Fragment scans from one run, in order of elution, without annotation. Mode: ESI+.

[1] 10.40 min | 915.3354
Product m/z = 609.8654; 610.8730; 611.8798; 612.8855; 613.8911; 915.3337
RelativeIntensity = 5; 45; 49; 30; 11; 100

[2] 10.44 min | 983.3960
Product m/z = 83.0863; 100.1134
RelativeIntensity = 10; 100

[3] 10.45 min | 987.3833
Product m/z = 88.0790; 88.1128; 100.1098; 101.1154; 104.0746; 905.7312; 905.7651; 987.3762
RelativeIntensity = 5; 33; 6; 7; 6; 19; 6; 100

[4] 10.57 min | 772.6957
Product m/z = 100.1127; 184.0724; 343.1919; 344.1902; 344.2104; 772.6985
RelativeIntensity = 29; 8; 1; 3; 3; 100

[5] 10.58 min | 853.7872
Product m/z = 551.5031; 552.5026; 553.5117; 554.5118; 577.5063; 578.5223; 579.5240; 580.5306; 836.7781; 853.7961
RelativeIntensity = 4; 14; 13; 11; 5; 11; 25; 27; 1; 100

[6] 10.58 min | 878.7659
Product m/z = 576.5065; 577.5165; 578.5239; 579.5266; 580.5381; 581.5403; 603.5355; 604.5388; 605.5425; 861.7802
RelativeIntensity = 19; 47; 95; 100; 17; 18; 20; 67; 81; 8

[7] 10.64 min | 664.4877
Product m/z = 161.1328; 369.3513; 496.2741; 607.3769; 608.3795; 629.5258; 647.4380; 647.4715
RelativeIntensity = 5; 100; 12; 5; 18; 8; 26; 8

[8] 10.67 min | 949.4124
Product m/z = 88.1093; 612.8823; 613.8943; 644.9352; 645.9467; 646.9868; 889.5546; 933.7584; 933.7946; 949.4049
RelativeIntensity = 8; 43; 40; 47; 36; 9; 5; 13; 38; 100

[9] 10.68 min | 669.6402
Product m/z = 369.3508; 370.3552; 371.3591; 372.3628
RelativeIntensity = 23; 83; 100; 43

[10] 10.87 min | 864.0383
Product m/z = 563.5385; 564.5416; 577.5171; 578.5201; 589.5555; 590.5580; 846.7977
RelativeIntensity = 42; 87; 10; 20; 41; 100; 31

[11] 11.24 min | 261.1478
Product m/z = 54.9878; 98.9764; 99.9806; 140.0023; 141.0075; 159.0029; 159.0364; 159.9993; 160.0385; 201.0518
RelativeIntensity = 12; 100; 14; 28; 13; 12; 22; 18; 24; 14

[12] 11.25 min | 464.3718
Product m/z = 74.0981; 88.1143; 149.0285; 223.0645; 341.0247; 343.0203; 431.0681; 447.0974; 447.1205; 464.3689
RelativeIntensity = 63; 6; 5; 4; 10; 9; 5; 8; 17; 100

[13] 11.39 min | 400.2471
Product m/z = 74.0990; 88.0771; 88.1131; 220.9162; 279.9366; 339.9264; 339.9663; 400.2479
RelativeIntensity = 13; 14; 100; 6; 8; 7; 7; 73

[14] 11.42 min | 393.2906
Product m/z = 149.0234; 150.0257; 151.0297; 272.9409; 281.1656; 297.9192; 315.9260; 332.9622; 333.0235; 393.2954
RelativeIntensity = 85; 88; 48; 21; 21; 18; 28; 19; 15; 100

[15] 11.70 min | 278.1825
Product m/z = 98.9758; 158.0126; 218.0335; 218.0703
RelativeIntensity = 40; 100; 6; 11

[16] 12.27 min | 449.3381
Product m/z = 59.0625; 350.3365; 389.1246; 449.3384
RelativeIntensity = 37; 9; 3; 100

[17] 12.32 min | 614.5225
Product m/z = 100.1128; 266.9990; 281.0150; 295.0285; 549.3250; 563.3431; 579.3798; 597.3911; 597.4618; 614.5151
RelativeIntensity = 24; 5; 13; 5; 4; 15; 16; 8; 3; 100

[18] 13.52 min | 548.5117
Product m/z = 107.0488; 149.0597; 163.1124; 167.0709; 219.1735; 419.3538; 475.4151; 489.2485; 531.4747; 548.5037
RelativeIntensity = 18; 45; 6; 22; 5; 90; 100; 5; 18; 100

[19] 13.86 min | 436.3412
Product m/z = 149.0234; 263.0544; 271.9747; 271.9883; 279.1527; 348.0406; 353.2035; 375.9816; 391.2809; 436.3390
RelativeIntensity = 46; 18; 19; 7; 5; 8; 8; 8; 51; 100

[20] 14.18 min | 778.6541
Product m/z = 116.1435; 221.0480; 237.0430; 461.2934; 473.3305; 725.6080; 743.6218; 761.6333; 778.6574
RelativeIntensity = 10; 21; 4; 7; 34; 13; 100; 12; 75

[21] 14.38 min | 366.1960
Product m/z = 88.1137; 201.0451; 279.0942; 366.2000
RelativeIntensity = 32; 10; 100; 37

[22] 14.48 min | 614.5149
Product m/z = 100.1131; 267.0002; 281.0149; 295.0306; 309.0471; 563.3464; 579.3745; 597.3903; 597.4542; 614.5160
RelativeIntensity = 25; 2; 8; 2; 2; 10; 12; 4; 2; 100

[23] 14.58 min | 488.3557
Product m/z = 100.1112; 121.0644; 165.0886; 359.1965; 359.2158; 471.3257; 488.3585
RelativeIntensity = 3; 6; 6; 5; 4; 38; 100

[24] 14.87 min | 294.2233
Product m/z = 100.1127; 113.9511; 131.9607; 161.0967; 173.9734; 174.0067; 203.1042; 221.1168; 234.0602; 277.1793
RelativeIntensity = 56; 67; 63; 100; 37; 88; 49; 70; 36; 45

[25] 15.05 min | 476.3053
Product m/z = 88.1159; 415.9659; 459.2651; 459.2857; 476.3045
RelativeIntensity = 4; 7; 5; 25; 100

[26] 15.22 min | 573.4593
Product m/z = 59.0640; 261.1171; 455.2198; 513.1843; 573.4629
RelativeIntensity = 22; 4; 5; 6; 100

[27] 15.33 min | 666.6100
Product m/z = 369.3512; 631.5389; 666.6167
RelativeIntensity = 100; 9; 39

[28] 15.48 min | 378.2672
Product m/z = 100.1126; 201.0470; 256.9641; 257.9260; 257.9680; 279.0940; 297.0109; 300.9185
RelativeIntensity = 15; 9; 20; 4; 23; 100; 10; 4

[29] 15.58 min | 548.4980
Product m/z = 107.0497; 149.0599; 163.1131; 167.0696; 205.1225; 419.3520; 475.4161; 489.2467; 531.4792; 548.5034
RelativeIntensity = 20; 43; 8; 23; 5; 94; 100; 6; 15; 90

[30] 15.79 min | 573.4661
Product m/z = 59.0636; 455.2224; 513.1710; 513.1902; 513.2493; 522.3044; 573.4666
RelativeIntensity = 21; 2; 3; 3; 4; 3; 100

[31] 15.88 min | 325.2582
Product m/z = 84.0831; 88.1133; 127.0860; 181.0623; 222.9752; 223.1070; 238.1559; 242.1887; 264.9870; 325.2618
RelativeIntensity = 12; 100; 12; 13; 16; 29; 29; 15; 40; 60

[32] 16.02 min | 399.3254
Product m/z = 59.0627; 88.1136; 180.9781; 199.0729; 256.9653; 299.1638; 320.9489; 338.9678; 381.3167; 399.3226
RelativeIntensity = 5; 17; 5; 10; 37; 20; 4; 100; 21; 83

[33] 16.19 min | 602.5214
Product m/z = 88.0763; 88.1134; 525.2147
RelativeIntensity = 27; 100; 9

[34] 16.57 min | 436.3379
Product m/z = 149.0242; 221.0098; 263.0545; 271.9785; 297.9199; 348.0324; 353.1768; 376.0251; 391.2841; 419.3089
RelativeIntensity = 100; 15; 66; 42; 18; 55; 19; 30; 94; 16

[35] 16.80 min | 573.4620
Product m/z = 59.0628; 513.1836; 513.2316; 573.4656
RelativeIntensity = 28; 2; 2; 100

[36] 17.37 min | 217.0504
Product m/z = 54.9869; 98.9758; 115.9592; 116.1441; 157.0161; 157.0272; 158.0118; 175.9848; 217.0486
RelativeIntensity = 6; 100; 24; 18; 26; 10; 98; 26; 41

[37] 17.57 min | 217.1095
Product m/z = 54.9880; 97.9929; 98.9760; 115.9626; 116.1466; 156.9327; 158.0129; 175.9878
RelativeIntensity = 5; 4; 100; 7; 5; 6; 94; 18

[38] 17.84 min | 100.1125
Product m/z = 53.0414; 55.0577; 83.0875; 100.1140
RelativeIntensity = 4; 100; 74; 62

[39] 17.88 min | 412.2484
Product m/z = 83.0860; 100.1130; 164.9165; 412.2469
RelativeIntensity = 3; 66; 4; 100

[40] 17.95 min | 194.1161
Product m/z = 107.0483; 135.0473
RelativeIntensity = 37; 100

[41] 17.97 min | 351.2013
Product m/z = 128.9535; 244.9374; 268.1241; 268.8908; 288.8917; 298.9182; 309.1599; 309.2070; 315.9356; 351.2006
RelativeIntensity = 59; 47; 47; 61; 69; 97; 41; 89; 31; 100

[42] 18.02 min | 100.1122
Product m/z = 53.0424; 55.0578; 83.0875; 100.1143
RelativeIntensity = 4; 100; 74; 67

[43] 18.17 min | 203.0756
Product m/z = 83.0003; 98.0982; 101.0099; 101.0310; 102.9689; 143.0163; 143.0246; 143.0538; 144.0899
RelativeIntensity = 100; 5; 84; 8; 11; 15; 10; 74; 10

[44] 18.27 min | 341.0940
Product m/z = 158.9059; 194.9246; 214.9557; 218.9643; 220.9047; 228.0948; 280.9737; 296.8746; 296.9561; 341.0936
RelativeIntensity = 9; 8; 10; 12; 9; 9; 13; 16; 18; 100

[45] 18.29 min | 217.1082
Product m/z = 97.9937; 98.9767; 114.9160; 115.9548; 118.0877; 128.0598; 156.9333; 157.0173; 158.0090
RelativeIntensity = 14; 100; 18; 15; 30; 16; 13; 9; 53

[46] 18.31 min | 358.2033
Product m/z = 165.0701; 167.0883; 196.9157; 196.9461; 229.0410; 256.9648; 297.9869; 317.0141; 341.0936; 358.1996
RelativeIntensity = 7; 4; 5; 4; 7; 90; 5; 5; 100; 13

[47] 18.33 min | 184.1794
Product m/z = 82.9995; 101.0107; 101.1081; 101.9517; 124.0234; 143.0244; 143.0540; 184.1797
RelativeIntensity = 100; 35; 22; 9; 70; 18; 46; 68

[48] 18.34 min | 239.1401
Product m/z = 105.0437; 112.9262; 136.9189; 152.9132; 155.0435; 163.0749; 170.0867; 194.9267; 197.0924; 197.1360
RelativeIntensity = 100; 48; 59; 43; 87; 59; 39; 91; 95; 42

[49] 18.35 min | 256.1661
Product m/z = 84.0868; 85.0442; 127.0854; 154.9774; 163.0750; 195.9942; 196.1523; 214.1501; 239.1287; 256.1644
RelativeIntensity = 15; 30; 39; 71; 100; 22; 18; 18; 63; 89

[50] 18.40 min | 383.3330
Product m/z = 130.9330; 172.9800; 174.9229; 216.9661; 218.9477; 278.9673; 322.9560; 322.9915; 325.2835; 383.3316
RelativeIntensity = 19; 13; 7; 6; 7; 6; 6; 28; 5; 100

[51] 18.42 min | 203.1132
Product m/z = 82.9998; 101.0088; 101.9522; 102.0941; 102.9701; 143.0212; 143.0564; 161.9749; 203.1151
RelativeIntensity = 73; 67; 25; 6; 38; 25; 100; 35; 10

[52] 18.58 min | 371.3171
Product m/z = 59.0638; 88.1099; 100.1135; 101.1103; 111.0472; 147.0633; 178.9898; 250.9455; 272.2243; 371.3209
RelativeIntensity = 100; 13; 27; 13; 16; 10; 14; 20; 19; 60

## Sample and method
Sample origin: Homo sapiens
Sample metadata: material: plasma; clinical group: scleroderma with PAH; treatment: rest; method: reversed-phase LC-MS, positive mode, QTOF
Data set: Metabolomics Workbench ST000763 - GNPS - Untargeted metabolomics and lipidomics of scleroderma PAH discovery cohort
